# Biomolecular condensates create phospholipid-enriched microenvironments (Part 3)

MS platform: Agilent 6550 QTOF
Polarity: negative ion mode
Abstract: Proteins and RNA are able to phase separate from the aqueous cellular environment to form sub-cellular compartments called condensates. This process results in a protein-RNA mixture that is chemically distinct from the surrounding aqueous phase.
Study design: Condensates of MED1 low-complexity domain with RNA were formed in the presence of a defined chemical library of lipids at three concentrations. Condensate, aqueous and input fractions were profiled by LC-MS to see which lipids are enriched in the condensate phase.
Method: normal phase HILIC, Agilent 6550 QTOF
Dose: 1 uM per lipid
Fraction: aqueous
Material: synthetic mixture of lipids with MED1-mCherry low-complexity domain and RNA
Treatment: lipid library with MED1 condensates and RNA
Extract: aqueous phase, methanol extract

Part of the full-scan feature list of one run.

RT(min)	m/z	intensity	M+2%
0.59	344.998	2.3e6	18
0.59	116.929	1.3e6	-
0.59	341.999	1.0e6	-
0.59	267.015	7.4e5	-
0.59	253.001	6.2e5	-
0.59	340.000	5.2e5	-
0.59	304.010	2.3e5	-
0.59	688.997	2.2e5	-
0.59	249.999	2.0e5	-
0.59	117.929	1.4e5	-
0.59	349.001	1.4e5	-
0.59	359.990	1.2e5	-
0.59	158.939	1.1e5	-
0.59	223.025	1.1e5	-
0.59	125.996	9.1e4	-
0.59	269.248	7.7e4	-
0.59	126.905	7.1e4	-
0.59	209.011	6.6e4	-
0.59	405.023	6.0e4	-
0.59	114.934	5.8e4	-
0.59	260.020	5.8e4	-
0.61	234.005	6.1e6	2
0.61	326.031	5.8e6	3
0.61	190.015	1.8e6	-
0.61	252.015	1.4e6	-
0.61	417.072	9.6e5	6
0.61	391.009	8.5e5	7
0.61	59.014	8.0e5	-
0.61	418.032	5.4e5	-
0.61	282.040	5.3e5	-
0.61	316.044	4.3e5	-
0.61	305.099	3.8e5	-
0.61	285.989	3.7e5	-
0.61	358.056	3.5e5	-
0.61	162.020	3.3e5	-
0.61	255.233	3.0e5	-
0.61	358.020	2.5e5	-
0.61	374.015	2.2e5	-
0.61	360.035	1.9e5	-
0.61	266.030	1.9e5	-
0.61	376.030	1.7e5	-
0.61	332.005	1.6e5	-
0.61	146.025	1.5e5	-
0.61	636.089	1.4e5	-
0.61	607.132	1.3e5	-
0.61	356.040	1.3e5	-
0.61	639.092	1.2e5	42
0.61	300.051	1.2e5	-
0.61	650.099	1.1e5	-
0.61	248.020	1.1e5	-
0.61	172.999	1.1e5	-
0.61	208.025	1.1e5	-
0.61	225.005	1.0e5	-
0.61	264.015	1.0e5	-
0.61	165.019	9.5e4	-
0.61	164.035	9.3e4	-
0.61	388.031	8.8e4	-
0.61	219.488	8.7e4	-
0.61	578.078	8.0e4	-
0.61	386.087	7.6e4	-
0.61	206.011	7.3e4	-
0.61	115.921	7.1e4	-
0.61	190.998	6.8e4	-
0.61	658.066	6.7e4	-
0.61	435.082	6.6e4	-
0.61	433.065	6.6e4	-
0.61	390.046	6.6e4	-
0.61	377.021	6.3e4	-
0.61	254.045	6.3e4	-
0.61	333.036	6.2e4	-
0.61	233.020	5.8e4	-
0.61	130.945	5.4e4	-
0.61	324.033	5.3e4	-
0.61	454.001	5.1e4	-
0.61	241.217	5.1e4	-
0.61	364.030	5.1e4	-
0.61	390.012	5.0e4	-
0.61	400.030	4.9e4	-
0.61	173.997	4.5e4	-
0.61	314.030	4.4e4	-
0.61	140.005	4.2e4	-
0.63	313.065	2.1e5	-
0.63	449.098	7.6e4	-
0.63	227.201	7.3e4	-
0.63	389.016	5.9e4	-
0.64	194.906	2.1e5	-
0.64	146.040	6.8e4	-
0.64	234.922	6.8e4	-
0.64	284.267	5.2e4	-
0.66	232.925	5.1e5	-
0.66	155.002	1.2e5	-
0.66	292.891	1.1e5	-
0.66	310.901	6.9e4	-
0.66	194.989	4.3e4	-
0.68	233.924	7.8e4	-
0.69	248.974	2.1e6	-
0.69	172.958	1.8e5	-
0.69	233.155	1.1e5	-
0.69	292.945	8.7e4	-
0.69	335.046	8.6e4	-
0.69	309.170	8.4e4	-
0.69	162.983	8.2e4	-
0.69	379.251	7.7e4	-
0.69	170.082	7.0e4	-
0.69	118.993	4.6e4	-
0.71	139.004	3.5e5	-
0.71	283.264	2.7e5	-
0.71	298.035	8.8e4	-
0.71	94.995	8.3e4	-
0.71	239.129	6.7e4	-
0.71	351.220	6.7e4	-
0.71	290.099	4.5e4	-
0.73	88.004	5.2e4	-
0.74	241.108	4.5e4	-
0.76	145.038	2.6e6	-
0.76	145.540	2.7e5	-
0.76	188.983	4.4e4	-
0.78	123.043	3.3e5	-
0.78	247.093	1.2e5	-
0.78	273.072	1.0e5	-
0.78	61.988	7.5e4	-
0.78	187.072	5.9e4	-
0.78	473.032	4.2e4	-
0.79	291.087	2.5e7	4
0.79	351.049	1.8e5	-
0.79	369.060	1.4e5	-
0.79	158.106	5.0e4	-
0.79	123.545	4.6e4	-
0.81	605.155	3.1e5	-
0.88	98.950	1.3e7	-
0.88	100.947	4.3e6	-
0.88	391.040	8.9e5	34
0.89	299.946	4.7e6	-
0.89	300.941	4.0e6	1
0.89	280.953	1.1e6	5
0.89	591.033	1.7e5	-
0.89	294.951	1.4e5	-
0.89	293.178	1.0e5	-
0.89	443.952	8.4e4	-
0.89	314.938	5.3e4	-
0.89	420.881	5.2e4	-
0.89	421.226	4.9e4	-
0.91	598.892	2.2e5	-
0.91	200.903	7.1e4	-
0.91	260.946	4.8e4	-
0.91	279.163	4.8e4	-
0.92	415.926	5.6e5	37
0.92	398.899	1.2e5	-
0.92	198.905	1.0e5	-
0.92	215.932	9.9e4	-
0.92	643.948	6.5e4	-
0.92	217.929	6.0e4	-
0.92	222.885	4.9e4	-
0.92	400.896	4.2e4	-
0.94	615.920	2.4e6	9
0.96	535.913	5.9e4	-
0.97	220.887	7.1e4	-
0.97	199.881	4.6e4	-
0.99	265.148	3.5e5	-
1.01	298.948	2.5e7	-
1.04	339.200	1.1e6	-
1.04	435.957	3.6e5	9
1.04	557.238	1.3e5	-
1.06	325.185	2.0e6	-
1.06	651.375	1.0e5	-
1.06	327.184	9.6e4	-
1.06	623.343	8.4e4	-
1.06	665.390	5.1e4	-
1.06	212.980	5.0e4	-
1.07	637.359	1.1e5	-
1.07	489.277	5.2e4	-
1.09	617.274	4.9e5	10
1.09	340.203	2.1e5	-
1.09	168.990	1.3e5	-
1.09	417.210	7.1e4	-
1.09	157.901	5.8e4	-
1.11	311.169	2.4e6	5
1.11	297.153	8.4e5	-
1.11	603.259	5.8e5	10
1.11	326.187	3.6e5	-
1.11	631.290	2.9e5	12
1.11	589.243	1.9e5	-
1.11	341.200	5.5e4	-
1.14	216.967	6.3e4	-
1.17	417.073	4.9e4	-
1.17	396.146	4.2e4	-
1.19	326.030	2.8e5	-
1.19	161.914	2.5e5	-
1.19	309.101	1.1e5	-
1.19	146.966	7.5e4	-
1.19	499.102	6.0e4	-
1.19	124.985	5.0e4	-
1.21	248.974	1.8e6	-
1.21	110.976	3.8e5	-
1.21	207.012	1.8e5	-
1.21	178.844	6.7e4	-
1.21	180.842	6.2e4	-
1.22	473.282	1.4e5	-
1.22	169.017	9.5e4	-
1.22	162.984	8.9e4	-
